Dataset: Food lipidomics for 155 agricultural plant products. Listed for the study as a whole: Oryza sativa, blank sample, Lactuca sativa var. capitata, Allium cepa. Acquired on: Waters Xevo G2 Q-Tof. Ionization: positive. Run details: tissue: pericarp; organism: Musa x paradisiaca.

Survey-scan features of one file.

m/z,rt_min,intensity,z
197.0033,14.01,4.3e2,-
149.0218,14.04,4.4e2,-
171.1507,14.05,7.1e2,-
147.9328,14.07,1.1e3,-
182.9898,14.09,2.9e2,-
149.9322,14.10,1.2e3,-
129.1035,14.12,3.9e2,-
144.9835,14.13,8.5e2,-
144.9857,14.15,1.0e3,1
188.9586,14.16,1.2e3,-
146.9834,14.16,3.9e2,-
149.9327,14.17,1.1e3,-
207.1589,14.17,3.3e2,-
188.9548,14.19,6.5e2,-
197.0062,14.20,3.6e2,-
197.0003,14.21,4.9e2,-
188.9602,14.22,7.5e2,-
190.9595,14.26,1.1e3,-
146.9781,14.26,4.0e2,-
182.9861,14.28,3.4e2,-
171.1463,14.31,6.5e2,-
170.1325,14.31,5.5e2,1
197.0015,14.31,5.0e2,-
146.9773,14.32,3.0e2,-
182.9903,14.33,6.6e2,-
146.9833,14.34,4.6e2,-
188.9582,14.37,7.7e2,-
129.1042,14.39,2.9e2,-
171.1513,14.40,8.2e2,-
172.9533,14.40,3.8e2,-
188.9592,14.40,8.1e2,-
149.0225,14.41,3.3e2,-
182.9840,14.41,5.1e2,-
207.1596,14.41,4.4e2,-
171.1540,14.42,5.5e2,-
146.9807,14.43,5.2e2,-
190.9553,14.43,8.5e2,-
149.9362,14.43,7.5e2,-
171.1363,14.45,6.6e2,-
251.1897,14.46,4.6e2,-
197.0019,14.48,5.5e2,-
